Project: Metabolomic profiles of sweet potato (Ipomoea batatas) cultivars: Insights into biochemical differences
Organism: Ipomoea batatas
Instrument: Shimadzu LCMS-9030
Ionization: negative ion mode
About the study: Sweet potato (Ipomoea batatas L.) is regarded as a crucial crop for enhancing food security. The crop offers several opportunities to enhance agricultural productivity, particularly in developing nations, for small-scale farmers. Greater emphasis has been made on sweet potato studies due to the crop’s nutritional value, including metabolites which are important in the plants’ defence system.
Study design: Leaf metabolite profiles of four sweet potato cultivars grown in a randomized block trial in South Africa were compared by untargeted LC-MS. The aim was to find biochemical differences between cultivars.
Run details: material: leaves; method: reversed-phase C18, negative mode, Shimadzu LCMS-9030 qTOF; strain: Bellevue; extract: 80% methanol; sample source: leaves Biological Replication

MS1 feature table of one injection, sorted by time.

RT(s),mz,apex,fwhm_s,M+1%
249,413.219,1.0e3,5,-
249,549.164,9.4e2,6,-
249,787.286,3.0e3,3,35
249,392.993,2.3e3,6,-
249,395.461,1.4e3,2,-
249,447.074,1.3e3,4,-
249,498.171,4.2e3,5,-
249,515.256,2.8e3,2,-
249,396.360,1.0e3,4,-
249,577.286,2.3e3,6,-
249,207.066,1.9e3,4,-
249,814.010,1.9e3,4,-
249,727.252,1.3e3,7,-
249,271.025,1.0e3,5,-
249,416.990,3.2e3,8,-
249,641.250,3.1e3,6,-
249,373.188,2.3e3,5,-
249,313.036,1.6e3,5,-
249,537.261,1.2e3,2,-
249,666.292,9.5e2,9,-
250,907.194,9.5e2,3,-
250,499.174,1.3e3,4,-
250,967.619,2.7e3,3,71
250,462.996,1.7e3,6,-
250,520.119,1.6e3,5,-
250,667.317,1.3e3,8,-
250,959.120,1.2e3,3,-
250,571.068,1.0e3,2,-
250,357.123,1.0e3,5,-
250,395.652,1.0e3,1,-
250,369.062,9.5e2,3,-
251,637.288,2.2e3,8,37
251,945.597,2.0e3,4,62
251,419.230,1.6e3,4,-
251,536.254,1.2e3,5,-
251,578.290,9.7e2,3,-
251,535.220,1.8e3,9,-
251,557.190,1.0e3,2,-
251,959.125,9.7e2,1,-
251,493.210,1.4e3,2,-
251,537.257,1.2e3,4,-
251,191.020,1.2e3,6,-
251,791.491,1.0e3,4,-
251,395.127,2.5e3,7,-
251,905.183,2.3e3,4,43
251,477.105,1.9e3,5,33
251,604.213,1.8e3,6,-
251,423.167,3.6e3,5,32
251,563.105,2.1e3,5,32
251,291.125,1.5e3,2,-
251,596.310,1.4e3,5,93
251,395.194,1.1e3,3,-
251,369.124,1.0e3,6,-
252,661.253,1.5e3,4,-
252,396.144,1.3e3,4,-
252,291.128,1.0e3,2,-
252,466.181,3.7e3,4,-
252,621.148,2.2e3,5,-
252,775.472,1.2e3,4,-
252,683.286,1.0e3,8,-
252,799.286,9.5e2,4,-
252,921.249,1.1e3,4,-
252,619.241,2.4e3,6,-
252,465.263,1.9e3,4,-
252,659.241,1.4e3,6,-
252,395.112,1.4e3,3,-
252,605.223,1.3e3,5,-
252,460.227,1.3e3,12,-
252,457.116,1.1e3,4,-
253,601.227,1.5e3,4,-
253,531.251,1.4e3,2,-
253,520.173,1.2e3,2,-
253,481.173,1.0e3,7,-
253,989.623,9.8e2,3,-
253,571.058,9.7e2,4,-
253,417.066,9.5e2,3,-
253,607.298,2.2e3,4,-
253,899.267,2.0e3,4,-
253,319.166,1.6e3,3,-
253,664.272,1.6e3,5,-
253,275.114,1.9e3,3,-
253,648.295,1.8e3,3,-
253,604.307,1.1e3,3,-
253,467.185,1.1e3,3,-
253,468.219,9.9e2,4,-
253,514.206,9.4e2,6,-
253,455.226,2.9e3,3,28
253,313.117,1.1e3,3,-
253,605.317,1.1e3,5,-
253,620.244,1.0e3,5,-
253,501.235,3.2e3,4,35
253,571.240,2.7e3,6,-
253,595.281,2.5e3,6,38
253,619.278,1.4e3,4,-
253,734.304,1.3e3,5,-
253,617.266,1.1e3,2,-
253,621.296,1.1e3,2,-
253,611.178,1.0e3,5,-
253,591.211,9.7e2,4,-
253,507.187,9.5e2,3,-
